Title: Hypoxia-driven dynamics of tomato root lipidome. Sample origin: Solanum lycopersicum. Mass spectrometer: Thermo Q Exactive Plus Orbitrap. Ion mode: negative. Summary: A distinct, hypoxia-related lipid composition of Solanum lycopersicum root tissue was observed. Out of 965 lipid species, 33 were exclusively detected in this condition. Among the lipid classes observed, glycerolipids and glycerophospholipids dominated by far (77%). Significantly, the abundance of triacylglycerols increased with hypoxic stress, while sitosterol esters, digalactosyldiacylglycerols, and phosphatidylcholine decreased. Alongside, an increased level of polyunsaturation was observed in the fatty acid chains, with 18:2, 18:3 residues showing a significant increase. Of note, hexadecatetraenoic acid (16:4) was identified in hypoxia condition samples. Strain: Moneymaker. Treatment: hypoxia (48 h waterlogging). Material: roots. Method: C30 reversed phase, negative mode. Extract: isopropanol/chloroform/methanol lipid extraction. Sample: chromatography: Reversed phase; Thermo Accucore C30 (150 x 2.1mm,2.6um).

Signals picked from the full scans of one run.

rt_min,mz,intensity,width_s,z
0.99,551.235,4.5e5,6,-
0.99,217.108,4.4e5,8,-
0.99,265.120,4.1e5,9,-
0.99,279.135,4.1e5,8,-
0.99,181.050,4.0e5,11,-
0.99,215.092,4.0e5,13,-
0.99,315.146,3.9e5,11,-
0.99,177.055,3.9e5,11,-
0.99,214.108,3.8e5,8,-
0.99,213.076,3.8e5,13,-
0.99,149.023,3.8e5,13,-
0.99,115.019,3.7e5,8,-
0.99,231.087,3.5e5,11,-
0.99,417.213,3.2e5,13,-
0.99,163.039,3.0e5,10,-
0.99,161.045,3.0e5,14,-
0.99,419.156,2.9e5,6,-
0.99,343.213,2.9e5,17,-
0.99,229.108,2.9e5,10,-
0.99,209.082,2.9e5,10,-
0.99,203.056,2.8e5,14,-
0.99,283.118,2.8e5,14,-
0.99,295.067,2.8e5,9,-
0.99,357.192,2.8e5,11,-
0.99,177.018,2.7e5,10,-
0.99,203.092,2.7e5,13,-
0.99,241.108,2.7e5,10,-
0.99,193.050,2.7e5,9,-
0.99,214.144,2.6e5,11,-
0.99,201.076,2.6e5,14,-
0.99,273.090,2.4e5,13,-
0.99,278.088,2.4e5,11,-
0.99,435.188,2.4e5,13,-
0.99,245.103,2.3e5,10,-
0.99,257.082,2.3e5,6,-
0.99,465.199,2.2e5,13,-
0.99,167.034,2.1e5,13,-
0.99,379.125,2.1e5,10,-
0.99,301.129,2.0e5,11,-
0.99,154.014,2.0e5,13,-
0.99,259.064,2.0e5,8,-
0.99,253.108,2.0e5,10,-
0.99,161.081,2.0e5,10,-
0.99,112.989,1.9e5,28,-
0.99,393.177,1.9e5,9,-
0.99,291.135,1.8e5,11,-
0.99,479.250,1.8e5,9,-
0.99,275.150,1.7e5,11,-
0.99,271.119,1.7e5,10,-
0.99,147.044,1.7e5,13,-
0.99,164.034,1.7e5,12,-
0.99,200.129,1.6e5,8,-
0.99,178.050,1.6e5,8,-
0.99,190.050,1.6e5,6,-
0.99,335.162,1.5e5,10,-
0.99,195.102,1.5e5,10,-
0.99,247.119,1.5e5,16,-
0.99,199.061,1.4e5,13,-
0.99,169.050,1.4e5,17,-
0.99,331.105,1.4e5,14,-
0.99,421.173,1.4e5,10,-
0.99,183.065,1.3e5,14,-
0.99,289.130,1.3e5,11,-
0.99,403.234,1.3e5,11,-
0.99,521.125,1.2e5,10,-
0.99,167.070,1.0e5,14,-
0.99,333.193,9.9e4,13,-
1.02,331.122,4.9e5,11,-
1.02,157.086,4.9e5,16,-
1.02,257.140,4.8e5,11,-
1.02,197.081,4.7e5,11,-
1.02,257.103,4.0e5,10,-
1.02,271.155,3.6e5,11,-
1.02,143.070,3.6e5,10,-
1.02,102.055,3.6e5,8,-
1.02,493.229,3.6e5,10,-
1.02,305.118,3.4e5,11,-
1.02,165.055,3.3e5,8,-
1.02,238.072,3.3e5,10,-
1.02,273.171,3.2e5,10,-
1.02,265.144,3.1e5,8,-
1.02,467.214,3.0e5,6,-
1.02,230.981,2.9e5,8,-
1.02,497.224,2.9e5,6,-
1.02,245.139,2.8e5,18,-
1.02,135.044,2.7e5,6,-
1.02,273.134,2.7e5,10,-
1.02,231.160,2.6e5,14,-
1.02,155.070,2.3e5,10,-
1.02,207.066,2.3e5,11,-
1.02,261.098,2.2e5,14,-
1.02,231.124,2.2e5,13,-
1.02,569.245,2.0e5,8,-
1.02,321.171,2.0e5,11,-
1.02,583.261,1.9e5,6,-
1.02,281.139,1.9e5,8,-
1.02,104.034,1.9e5,6,-
1.02,259.119,1.9e5,13,-
1.02,153.091,1.7e5,10,-
1.02,168.029,1.6e5,10,-
1.02,267.124,1.5e5,13,-
1.02,127.075,1.5e5,11,-
1.02,611.255,1.4e5,10,-
1.02,303.182,1.4e5,8,-
1.02,155.107,1.3e5,11,-
1.02,337.166,1.3e5,14,-
1.02,259.155,1.3e5,11,-
1.02,351.124,1.2e5,8,-
1.02,223.097,1.2e5,10,-
1.02,401.218,1.1e5,11,-
1.05,183.102,4.2e5,11,-
1.05,135.029,4.2e5,11,-
1.05,105.018,3.4e5,13,-
1.05,118.050,3.4e5,6,-
1.05,311.187,3.4e5,14,-
1.05,333.128,2.9e5,6,-
1.05,266.176,2.9e5,8,-
1.05,293.022,2.7e5,6,-
1.05,312.182,2.6e5,8,-
1.05,385.188,2.3e5,8,-
1.05,303.145,2.2e5,14,-
1.05,311.151,1.8e5,18,-
1.05,128.034,1.6e5,16,-
1.05,291.070,1.4e5,6,-
1.05,255.066,1.4e5,8,-
1.05,289.166,1.1e5,10,-
1.05,127.039,1.0e5,163,-
1.07,232.044,4.8e5,13,-
1.07,229.144,4.8e5,13,-
1.07,181.086,3.8e5,11,-
1.07,152.034,3.8e5,10,-
1.07,150.001,3.6e5,10,-
1.07,329.133,3.3e5,8,-
1.07,125.096,2.0e5,11,-
1.07,217.144,2.0e5,11,-
1.07,271.028,1.8e5,6,-
1.07,248.166,1.7e5,8,-
1.07,411.161,1.1e5,10,-
1.10,174.040,3.9e5,8,-
1.10,185.118,3.4e5,11,-
1.10,199.133,2.9e5,14,-
1.10,166.050,1.7e5,13,-
1.10,333.171,1.3e5,10,-
1.10,506.201,1.2e5,8,-
1.10,164.071,1.2e5,10,-
1.10,361.133,1.1e5,18,-
1.10,167.974,1.1e5,6,-
1.10,192.102,8.9e4,6,-
1.13,295.155,4.8e5,18,1
1.13,337.127,3.7e5,8,-
1.13,421.208,3.1e5,10,-
1.13,701.354,3.1e5,6,-
1.13,307.080,2.9e5,6,-
1.13,101.059,2.2e5,18,-
1.13,296.150,2.0e5,14,-
1.13,438.214,2.0e5,8,-
1.13,213.149,1.5e5,13,-
1.13,209.154,1.5e5,11,-
1.13,392.208,1.4e5,10,-
1.13,551.180,9.5e4,6,-
1.13,291.160,7.9e4,14,-
1.15,243.160,4.8e5,13,-
1.15,299.150,4.4e5,19,-
1.15,268.156,4.3e5,11,-
1.15,152.071,4.3e5,6,-
1.15,340.213,4.2e5,10,-
1.15,393.192,3.3e5,10,-
1.15,314.161,3.3e5,8,-
1.15,319.176,2.6e5,10,-
1.15,381.153,2.2e5,14,-
1.15,329.197,2.2e5,14,-
1.15,318.192,1.8e5,10,-
1.15,351.218,8.2e4,11,-
1.15,315.218,6.5e4,11,-
1.18,795.275,5.0e5,10,1
1.18,224.092,3.3e5,8,-
1.18,325.166,3.2e5,16,-
1.18,257.176,3.2e5,8,-
1.18,435.224,3.1e5,8,-
1.18,397.148,2.7e5,14,-
1.18,532.268,2.5e5,6,-
1.18,146.922,2.5e5,11,-
1.18,207.138,2.3e5,10,-
1.18,423.164,2.2e5,8,-
1.18,392.094,2.1e5,10,-
1.18,211.133,2.1e5,21,-
1.18,348.218,2.0e5,8,-
1.18,367.085,2.0e5,11,-
1.18,495.287,2.0e5,11,-
1.18,285.207,2.0e5,13,-
1.18,287.223,1.9e5,10,-
1.18,445.114,1.8e5,10,-
1.18,281.176,1.8e5,16,-
1.18,269.176,1.7e5,14,-
1.18,351.087,1.7e5,8,-
1.18,283.192,1.6e5,11,-
1.18,245.176,1.5e5,16,-
1.18,177.091,1.2e5,10,-
1.18,130.050,7.9e4,13,-
1.21,201.149,3.8e5,11,-
